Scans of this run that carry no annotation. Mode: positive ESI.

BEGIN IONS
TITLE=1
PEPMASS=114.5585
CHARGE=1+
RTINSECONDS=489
91.0579 999
73.0474 738
71.0298 327
69.0705 211
92.0574 112
74.0470 109
62.0245 102
92.0613 80
74.0508 61
91.0009 45
82.9950 36
72.0815 30
83.8781 22
80.8742 22
END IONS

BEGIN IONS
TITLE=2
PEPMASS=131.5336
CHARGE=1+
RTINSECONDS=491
88.0048 999
122.0196 195
97.0101 119
78.9996 107
115.9644 104
99.0037 98
79.0185 57
91.0579 38
104.0090 29
111.0206 25
100.0144 22
116.9721 21
END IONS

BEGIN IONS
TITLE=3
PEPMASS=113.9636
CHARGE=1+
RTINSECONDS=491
91.0579 999
73.0475 827
71.0298 73
91.0013 54
62.0244 40
72.9378 39
75.0267 24
END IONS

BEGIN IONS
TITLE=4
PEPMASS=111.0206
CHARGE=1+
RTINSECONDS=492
88.0048 999
78.9995 207
97.0100 129
79.0184 65
60.0450 39
56.9654 36
END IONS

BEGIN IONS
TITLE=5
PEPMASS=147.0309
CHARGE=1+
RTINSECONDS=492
124.0152 999
119.0493 462
123.9646 445
91.0547 190
147.0312 96
142.0257 87
64.9280 58
115.1326 55
END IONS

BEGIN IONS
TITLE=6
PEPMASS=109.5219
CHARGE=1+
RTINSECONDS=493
87.0046 999
77.9994 685
86.0070 33
77.0018 25
END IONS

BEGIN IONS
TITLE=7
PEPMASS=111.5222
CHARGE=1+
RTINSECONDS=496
88.0048 999
89.0025 804
78.9995 273
79.9973 159
97.0099 107
98.0079 101
56.9654 61
79.0185 42
80.0349 34
60.0451 33
END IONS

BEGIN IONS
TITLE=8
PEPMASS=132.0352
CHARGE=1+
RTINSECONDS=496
88.0048 999
89.0024 638
122.0194 539
97.0099 184
99.0036 179
78.9995 165
115.9642 132
100.0144 90
73.0474 88
98.0078 86
79.9972 83
91.0578 80
104.0089 70
80.9936 52
END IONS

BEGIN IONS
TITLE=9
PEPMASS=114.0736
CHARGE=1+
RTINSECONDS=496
91.0579 999
73.0474 852
71.0297 153
114.0738 72
91.0012 54
72.9378 52
62.0245 52
75.0267 24
END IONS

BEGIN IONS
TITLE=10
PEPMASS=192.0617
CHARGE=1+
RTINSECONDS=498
128.0195 999
110.0091 298
146.0299 140
151.0353 92
82.0143 67
123.9647 53
100.0248 50
169.0349 41
168.9403 37
68.9829 36
86.9932 32
END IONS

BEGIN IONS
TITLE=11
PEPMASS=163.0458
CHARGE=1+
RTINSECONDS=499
140.0299 999
163.0458 782
122.0194 131
89.0603 99
139.9823 93
138.0343 45
121.9573 35
57.0705 34
80.9457 29
84.9603 22
55.0549 22
END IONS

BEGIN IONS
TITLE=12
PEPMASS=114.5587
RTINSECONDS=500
91.0579 999
73.0475 852
71.0298 591
62.0245 218
92.0575 142
74.0470 81
92.0614 75
69.0705 60
74.0508 57
81.9963 35
92.0002 32
92.0405 30
96.1225 28
109.8669 28
END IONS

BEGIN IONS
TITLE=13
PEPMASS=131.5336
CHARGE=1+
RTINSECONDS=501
88.0048 999
122.0194 202
97.0100 149
79.0185 119
99.0038 100
115.9642 93
78.9995 88
100.0144 53
111.0203 28
116.9723 26
END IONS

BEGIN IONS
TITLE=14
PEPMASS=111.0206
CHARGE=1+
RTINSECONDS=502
88.0048 999
78.9996 172
97.0100 109
79.0185 53
56.9655 41
60.0451 26
END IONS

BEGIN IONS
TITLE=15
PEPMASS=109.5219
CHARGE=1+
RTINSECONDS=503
87.0046 999
77.9994 813
77.0016 28
86.0070 27
72.9378 23
96.0098 22
END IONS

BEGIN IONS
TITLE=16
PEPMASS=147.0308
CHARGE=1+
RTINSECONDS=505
124.0151 999
123.9646 550
119.0493 320
91.0547 144
147.0312 89
142.0254 75
54.0783 42
73.8797 42
63.0857 41
END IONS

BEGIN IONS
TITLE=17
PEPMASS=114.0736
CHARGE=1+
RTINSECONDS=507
91.0579 999
73.0475 717
71.0298 190
91.0013 118
62.0245 96
72.9378 76
114.0738 72
96.0814 35
90.9482 28
81.9966 27
104.1218 22
END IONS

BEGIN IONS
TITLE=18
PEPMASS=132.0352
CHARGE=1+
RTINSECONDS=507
88.0048 999
89.0025 532
122.0195 399
99.0037 202
97.0102 184
98.0076 172
79.0185 118
78.9995 110
115.9644 94
79.9972 74
100.0141 71
117.9595 59
112.0180 54
97.0500 43
END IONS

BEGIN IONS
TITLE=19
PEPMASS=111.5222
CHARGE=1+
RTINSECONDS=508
88.0048 999
89.0025 748
78.9995 210
97.0100 152
79.9973 131
98.0075 104
79.0185 67
56.9654 48
60.0451 45
END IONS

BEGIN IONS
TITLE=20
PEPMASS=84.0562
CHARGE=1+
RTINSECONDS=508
84.0562 999
56.0502 216
END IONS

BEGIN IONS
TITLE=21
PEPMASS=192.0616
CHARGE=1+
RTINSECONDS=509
128.0194 999
110.0090 300
146.0299 123
151.0350 74
100.0247 61
82.0144 57
123.9646 52
168.9401 41
68.9829 37
169.0347 34
96.9955 26
113.9639 21
END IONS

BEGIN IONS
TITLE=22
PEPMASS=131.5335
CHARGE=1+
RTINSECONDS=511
88.0048 999
122.0195 171
78.9995 127
97.0101 124
115.9644 102
79.0185 88
99.0037 79
111.0207 57
100.0144 34
116.9720 33
END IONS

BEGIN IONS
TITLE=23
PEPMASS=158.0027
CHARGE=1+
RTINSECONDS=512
125.0028 999
106.9923 666
97.0081 144
78.9976 117
115.9642 97
116.9675 87
158.0025 59
130.0080 58
148.0183 54
74.9381 26
END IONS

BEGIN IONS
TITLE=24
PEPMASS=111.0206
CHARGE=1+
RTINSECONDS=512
88.0048 999
78.9996 211
97.0101 86
79.0185 56
56.9654 45
60.0451 31
END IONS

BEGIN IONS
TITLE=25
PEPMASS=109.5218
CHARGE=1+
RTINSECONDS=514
87.0046 999
77.9994 810
86.0069 30
72.9378 24
77.0018 21
END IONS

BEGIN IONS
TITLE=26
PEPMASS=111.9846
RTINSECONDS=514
89.0025 999
98.0078 138
79.9972 100
88.0048 88
80.0349 40
89.0402 32
END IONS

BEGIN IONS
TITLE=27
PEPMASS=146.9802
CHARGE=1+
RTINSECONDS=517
124.0151 999
123.9645 404
105.9543 104
119.0494 79
137.1524 59
109.9783 57
84.1184 51
END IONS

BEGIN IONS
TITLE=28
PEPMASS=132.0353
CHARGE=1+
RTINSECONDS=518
88.0048 999
89.0025 623
122.0195 386
97.0102 191
99.0037 174
78.9996 142
98.0076 135
79.9973 87
100.0145 74
111.0205 70
104.0094 59
115.9643 54
END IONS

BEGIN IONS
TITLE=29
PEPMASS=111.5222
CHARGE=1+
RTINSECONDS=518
88.0048 999
89.0025 636
78.9996 246
79.9973 209
98.0077 80
97.0100 74
79.0185 48
56.9656 43
54.9449 20
END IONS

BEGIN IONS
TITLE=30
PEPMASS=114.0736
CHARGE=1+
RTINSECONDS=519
91.0579 999
73.0474 743
71.0297 657
91.0012 379
72.9378 274
62.0244 184
81.9965 137
90.9481 73
112.0674 51
87.0108 44
END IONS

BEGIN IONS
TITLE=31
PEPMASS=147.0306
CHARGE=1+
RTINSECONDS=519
124.0152 999
123.9645 562
119.0495 120
64.9278 91
142.0254 79
105.9541 68
61.9705 65
61.9287 64
71.8892 61
94.9420 59
116.1424 58
109.8735 58
63.0803 53
68.9591 49
END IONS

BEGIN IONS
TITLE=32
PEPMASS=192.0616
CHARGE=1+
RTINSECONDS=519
128.0195 999
110.0091 364
146.0300 152
151.0355 96
100.0248 91
82.0143 72
123.9646 61
169.0348 54
86.9933 35
168.9401 32
68.9828 30
166.9883 25
118.0352 24
END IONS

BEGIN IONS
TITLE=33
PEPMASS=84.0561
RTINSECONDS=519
84.0562 999
56.0501 224
81.1029 48
71.0201 42
END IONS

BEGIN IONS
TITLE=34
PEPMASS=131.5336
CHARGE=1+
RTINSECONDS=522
88.0048 999
122.0194 172
97.0101 149
78.9996 116
115.9644 82
79.0184 57
99.0037 48
111.0202 44
100.0141 32
116.9721 25
80.8773 24
END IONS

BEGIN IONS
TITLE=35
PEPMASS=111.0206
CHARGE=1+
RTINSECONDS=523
88.0048 999
78.9996 226
97.0100 83
79.0184 62
56.9655 53
60.0451 27
END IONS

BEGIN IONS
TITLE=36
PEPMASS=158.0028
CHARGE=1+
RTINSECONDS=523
125.0027 999
106.9923 778
97.0080 175
78.9976 165
115.9643 84
116.9676 73
148.0187 70
114.0335 45
74.9382 38
130.0079 37
116.9626 31
63.0028 28
109.9273 24
112.0758 24
END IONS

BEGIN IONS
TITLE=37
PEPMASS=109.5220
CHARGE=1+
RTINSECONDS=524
87.0046 999
77.9993 799
77.0017 32
74.9982 26
86.0068 22
END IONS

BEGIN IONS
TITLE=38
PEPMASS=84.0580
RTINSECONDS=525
84.0562 999
56.0502 203
END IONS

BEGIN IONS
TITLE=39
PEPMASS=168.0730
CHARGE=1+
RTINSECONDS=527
84.9603 999
136.0520 634
126.9722 610
140.9512 482
85.9636 239
97.9918 236
145.0571 224
144.9826 187
113.9639 184
85.9460 178
103.9565 165
159.9917 144
146.9745 136
71.0862 117
END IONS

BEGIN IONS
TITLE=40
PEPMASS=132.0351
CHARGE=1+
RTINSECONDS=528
88.0048 999
89.0025 723
122.0193 480
88.0235 191
99.0037 177
78.9995 153
115.9643 146
79.9972 145
97.0099 141
100.0143 94
104.0090 92
98.0076 91
117.9599 84
79.0183 61
END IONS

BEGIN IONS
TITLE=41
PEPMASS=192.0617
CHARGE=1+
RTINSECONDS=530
128.0194 999
110.0090 285
146.0299 137
100.0248 74
151.0352 71
123.9646 69
164.0466 66
177.0182 61
82.0143 56
169.0345 46
86.9932 44
168.9402 42
68.9827 37
109.9033 24
END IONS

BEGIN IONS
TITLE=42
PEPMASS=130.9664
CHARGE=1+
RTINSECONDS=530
88.0048 999
97.0102 151
78.9996 144
115.9642 92
79.0184 85
107.9507 82
130.9663 73
71.9299 67
125.9611 66
111.0205 53
89.9405 52
126.9720 45
75.0268 36
72.9377 32
END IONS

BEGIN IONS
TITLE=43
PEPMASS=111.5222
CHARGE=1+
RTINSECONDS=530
88.0047 999
89.0025 605
78.9995 150
79.9972 116
97.0099 115
98.0076 79
79.0184 40
60.0449 32
56.9654 32
98.9616 22
END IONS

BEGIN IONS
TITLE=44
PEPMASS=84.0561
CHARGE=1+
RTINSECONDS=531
84.0562 999
56.0501 236
57.9848 44
65.9245 43
63.8969 37
69.9600 33
END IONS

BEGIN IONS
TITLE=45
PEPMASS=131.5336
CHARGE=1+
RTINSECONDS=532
88.0048 999
122.0195 175
78.9996 157
97.0101 132
115.9645 124
79.0185 110
99.0036 64
111.0207 56
116.9720 24
END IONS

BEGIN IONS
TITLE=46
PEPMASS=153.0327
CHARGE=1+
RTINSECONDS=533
89.0025 999
130.0170 341
112.0182 175
88.0048 153
135.0441 153
79.9974 143
100.0144 142
98.0078 127
111.9686 114
117.9596 106
112.0066 94
102.0222 89
135.9700 79
140.9755 72
END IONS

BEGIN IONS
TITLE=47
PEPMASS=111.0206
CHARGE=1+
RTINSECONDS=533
88.0048 999
78.9995 225
97.0099 115
79.0183 60
56.9655 49
END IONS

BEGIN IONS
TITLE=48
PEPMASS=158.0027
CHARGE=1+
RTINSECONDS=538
125.0027 999
106.9923 691
97.0081 159
115.9641 119
116.9676 112
78.9976 98
74.9380 54
148.0183 49
158.0026 45
130.0081 41
133.9750 34
124.8988 34
146.8587 32
116.9767 30
END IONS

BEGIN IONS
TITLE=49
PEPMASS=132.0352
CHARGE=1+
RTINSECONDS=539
88.0048 999
89.0025 702
122.0195 312
97.0099 136
98.0077 130
115.9642 125
99.0036 122
79.0184 97
79.9973 94
78.9995 92
116.9721 66
117.9598 61
112.0184 47
100.0145 40
END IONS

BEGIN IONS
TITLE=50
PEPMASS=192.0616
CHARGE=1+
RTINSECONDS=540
128.0195 999
110.0090 334
151.0354 120
146.0301 101
82.0144 80
100.0248 70
123.9644 55
169.0345 46
86.9933 34
68.9828 30
168.9401 30
118.9842 29
148.9771 26
END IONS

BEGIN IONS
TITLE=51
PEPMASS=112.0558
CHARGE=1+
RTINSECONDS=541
89.0025 999
98.0077 144
79.9973 132
88.0048 57
89.0402 22
END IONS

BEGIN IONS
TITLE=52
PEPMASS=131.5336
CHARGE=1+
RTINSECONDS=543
88.0048 999
97.0102 157
122.0196 150
78.9996 142
115.9644 131
79.0184 55
111.0206 51
116.9719 31
99.0038 30
104.0089 25
100.0146 25
END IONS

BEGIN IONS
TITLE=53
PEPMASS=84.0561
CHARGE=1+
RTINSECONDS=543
84.0562 999
56.0501 314
64.0676 47
70.9854 45
57.0502 45
57.9550 42
END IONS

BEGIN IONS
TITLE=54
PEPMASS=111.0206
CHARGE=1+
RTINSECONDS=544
88.0048 999
78.9995 321
97.0101 84
79.0185 74
56.9655 33
60.0451 23
END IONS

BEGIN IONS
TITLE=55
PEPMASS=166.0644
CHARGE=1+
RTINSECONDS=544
102.0223 999
142.9669 571
84.0119 429
120.0326 271
125.0382 136
143.0483 83
57.0323 57
END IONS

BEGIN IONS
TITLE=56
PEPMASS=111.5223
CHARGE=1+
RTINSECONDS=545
88.0048 999
89.0025 772
78.9997 192
79.9973 164
97.0100 111
98.0076 55
79.0184 46
56.9655 37
60.0450 24
END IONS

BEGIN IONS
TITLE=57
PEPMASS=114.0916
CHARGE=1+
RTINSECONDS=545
71.0297 999
114.0916 952
91.0012 402
62.0245 311
72.9377 201
81.9964 196
91.0579 179
73.0475 152
96.0809 46
90.9482 46
67.9275 39
78.0603 37
52.9115 37
82.0144 32
END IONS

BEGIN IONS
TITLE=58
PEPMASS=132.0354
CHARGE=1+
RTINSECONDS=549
88.0049 999
89.0025 636
122.0196 365
97.0102 157
78.9996 135
98.0077 132
99.0038 120
115.9644 114
117.9598 114
79.9974 106
79.0185 99
112.0183 96
111.0204 57
100.0143 44
END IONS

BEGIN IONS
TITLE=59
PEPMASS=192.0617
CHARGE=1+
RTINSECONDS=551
128.0195 999
110.0090 277
146.0298 122
151.0353 100
100.0248 83
82.0144 72
123.9646 53
140.0306 39
68.9828 39
86.9933 31
149.0361 31
168.9400 30
169.0345 24
141.9594 22
END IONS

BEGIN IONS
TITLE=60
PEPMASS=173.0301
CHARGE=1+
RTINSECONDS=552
150.0143 999
122.0195 385
132.0037 320
173.0302 65
104.0090 54
99.0037 41
148.9771 29
149.9798 27
130.9665 26
80.9932 22
END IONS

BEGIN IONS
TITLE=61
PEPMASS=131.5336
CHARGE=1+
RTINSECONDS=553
88.0048 999
97.0101 136
115.9642 121
78.9995 104
79.0184 97
122.0195 91
111.0207 50
116.9723 31
99.0036 26
70.0134 23
END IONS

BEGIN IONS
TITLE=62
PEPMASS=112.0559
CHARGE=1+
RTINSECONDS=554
89.0025 999
79.9972 176
98.0077 172
80.0350 43
88.0048 38
89.0401 35
END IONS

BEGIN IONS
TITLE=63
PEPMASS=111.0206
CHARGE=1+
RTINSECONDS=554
88.0048 999
78.9996 230
97.0100 115
79.0184 43
56.9654 35
END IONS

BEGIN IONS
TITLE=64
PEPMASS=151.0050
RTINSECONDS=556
128.0195 999
100.0247 297
110.0090 241
82.0144 176
86.9932 123
146.0298 112
105.0036 88
68.9828 87
118.0352 68
68.9526 29
118.9841 23
123.0403 23
END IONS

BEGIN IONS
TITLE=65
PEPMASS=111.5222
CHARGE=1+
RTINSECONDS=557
88.0048 999
89.0026 523
78.9995 186
79.9973 146
97.0100 98
98.0076 71
56.9654 54
79.0183 37
89.0402 23
80.0350 21
END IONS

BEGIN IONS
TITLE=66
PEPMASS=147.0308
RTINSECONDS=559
124.0152 999
123.9646 594
119.0492 195
147.0304 104
142.0259 90
106.0047 76
105.9541 67
57.8961 50
END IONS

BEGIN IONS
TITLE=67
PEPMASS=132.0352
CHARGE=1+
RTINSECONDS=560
88.0048 999
89.0025 758
122.0195 304
97.0101 159
98.0076 156
115.9643 155
78.9995 116
99.0037 105
79.9973 83
100.0143 82
79.0186 76
111.0205 65
117.9599 51
104.0093 34
END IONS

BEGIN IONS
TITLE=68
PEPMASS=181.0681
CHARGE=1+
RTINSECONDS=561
116.9722 999
131.0858 874
181.0683 729
139.9879 555
98.9618 127
164.0737 107
56.9655 100
111.9687 83
146.0634 63
97.9919 54
140.9912 43
139.9633 41
157.9741 39
57.9356 32
END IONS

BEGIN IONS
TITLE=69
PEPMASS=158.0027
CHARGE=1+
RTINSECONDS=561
125.0028 999
106.9924 702
115.9646 178
97.0081 159
78.9977 103
116.9676 68
116.9621 66
133.9749 49
158.0034 43
130.0086 40
148.0185 34
53.9794 30
END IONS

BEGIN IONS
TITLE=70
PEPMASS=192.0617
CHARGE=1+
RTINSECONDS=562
128.0195 999
110.0091 325
146.0300 125
151.0353 109
100.0249 90
82.0144 76
123.9647 44
68.9829 42
169.0347 41
86.9932 37
96.9957 26
168.9402 26
118.9844 24
113.9640 23
END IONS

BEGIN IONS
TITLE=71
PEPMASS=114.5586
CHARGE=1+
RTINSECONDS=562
71.0297 999
62.0244 369
91.0013 144
82.9949 95
73.0476 76
92.0408 76
92.0002 59
69.0707 50
END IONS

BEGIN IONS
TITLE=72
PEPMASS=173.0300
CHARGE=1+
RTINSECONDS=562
150.0142 999
122.0194 337
132.0037 298
173.0301 71
104.0091 55
99.0037 42
148.9771 31
149.9803 23
80.9932 20
END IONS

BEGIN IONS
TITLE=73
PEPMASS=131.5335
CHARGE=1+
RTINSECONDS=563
88.0048 999
78.9996 148
115.9644 137
97.0100 133
122.0195 98
79.0185 89
111.0205 59
116.9721 40
99.0040 36
100.0144 33
52.0043 21
END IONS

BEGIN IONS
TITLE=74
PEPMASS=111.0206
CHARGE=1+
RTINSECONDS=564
88.0048 999
78.9995 292
97.0099 109
79.0184 60
56.9655 35
END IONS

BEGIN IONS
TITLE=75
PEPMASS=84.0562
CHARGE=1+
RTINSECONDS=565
84.0562 999
56.0501 243
END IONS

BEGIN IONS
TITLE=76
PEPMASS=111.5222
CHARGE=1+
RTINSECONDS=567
88.0048 999
89.0025 727
78.9995 264
79.9972 170
98.0079 67
97.0101 66
56.9655 51
79.0186 44
80.0350 43
60.0451 28
END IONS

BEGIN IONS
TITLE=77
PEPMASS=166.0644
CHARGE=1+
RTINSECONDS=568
102.0223 999
142.9670 456
84.0119 416
120.0327 238
125.0381 133
143.0482 85
115.9643 65
101.0252 54
56.9655 53
123.9450 52
87.9259 51
133.9972 46
87.9702 46
END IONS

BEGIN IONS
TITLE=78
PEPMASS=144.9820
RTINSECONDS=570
122.0195 999
121.9664 320
104.0090 96
62.9298 44
103.9560 40
144.9821 27
97.0082 23
END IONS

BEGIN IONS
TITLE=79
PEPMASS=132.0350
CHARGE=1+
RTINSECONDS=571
88.0048 999
89.0025 645
122.0195 226
78.9996 158
97.0102 138
98.0078 124
79.9973 103
99.0038 101
115.9643 94
117.9599 79
79.0184 66
100.0142 61
112.0183 55
111.0207 49
END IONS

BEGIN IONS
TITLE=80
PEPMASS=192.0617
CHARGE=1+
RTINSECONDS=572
128.0194 999
110.0090 293
146.0299 101
151.0354 99
82.0145 72
100.0248 70
123.9644 56
86.9932 43
169.0347 37
68.9828 33
166.9874 26
168.9399 25
END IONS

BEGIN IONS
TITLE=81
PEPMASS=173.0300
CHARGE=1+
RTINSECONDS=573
150.0143 999
122.0195 368
132.0037 312
173.0302 65
99.0037 47
104.0089 44
148.9771 33
130.9664 30
END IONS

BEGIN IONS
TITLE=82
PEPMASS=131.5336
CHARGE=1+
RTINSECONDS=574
88.0047 999
97.0099 159
78.9995 141
122.0198 103
79.0187 98
115.9647 96
111.0207 42
116.9723 31
END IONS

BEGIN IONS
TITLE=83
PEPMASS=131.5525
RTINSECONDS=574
88.0048 999
78.9995 166
97.0101 166
115.9644 103
122.0195 83
79.0184 69
111.0206 63
99.0037 45
100.0143 30
END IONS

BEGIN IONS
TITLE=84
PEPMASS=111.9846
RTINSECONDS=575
89.0025 999
79.9972 136
98.0077 124
88.0048 77
80.0349 30
END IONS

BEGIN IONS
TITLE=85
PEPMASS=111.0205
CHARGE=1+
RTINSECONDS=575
88.0047 999
78.9995 240
97.0100 120
79.0185 36
56.9655 33
END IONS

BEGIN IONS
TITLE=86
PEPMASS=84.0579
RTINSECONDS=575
84.0562 999
56.0502 337
END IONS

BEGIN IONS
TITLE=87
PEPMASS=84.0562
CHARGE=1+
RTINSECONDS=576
84.0562 999
56.0502 318
63.9777 46
65.8978 41
END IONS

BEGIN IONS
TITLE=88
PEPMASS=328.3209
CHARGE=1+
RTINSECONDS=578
263.9048 999
286.9216 273
281.9161 203
217.8619 109
263.8645 97
245.8948 87
208.1066 73
184.9445 70
81.9614 69
209.1760 69
117.9017 68
78.9269 65
230.2910 61
50.0077 55
END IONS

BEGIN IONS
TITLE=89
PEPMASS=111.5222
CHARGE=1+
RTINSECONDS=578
88.0048 999
89.0025 680
78.9995 252
79.9973 207
98.0076 105
97.0099 97
79.0183 62
80.0348 30
65.9772 24
END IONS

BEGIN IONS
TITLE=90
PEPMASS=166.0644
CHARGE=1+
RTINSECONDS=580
102.0223 999
142.9668 459
84.0120 447
120.0327 242
125.0380 97
148.0184 91
143.0483 63
124.9780 51
68.0009 47
113.0436 46
END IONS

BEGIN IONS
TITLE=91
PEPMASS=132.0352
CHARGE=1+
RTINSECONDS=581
88.0048 999
89.0025 648
122.0196 168
98.0078 144
79.0185 133
97.0101 125
115.9643 114
79.9971 100
78.9994 100
99.0037 81
117.9597 73
91.0090 43
116.9720 42
111.0205 42
END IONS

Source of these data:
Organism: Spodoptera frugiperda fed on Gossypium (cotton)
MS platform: Q Exactive
Preparation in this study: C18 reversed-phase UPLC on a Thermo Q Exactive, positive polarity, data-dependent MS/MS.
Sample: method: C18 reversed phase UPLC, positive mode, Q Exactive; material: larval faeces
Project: Massive Cotton pos gutcontent faeces
Accession: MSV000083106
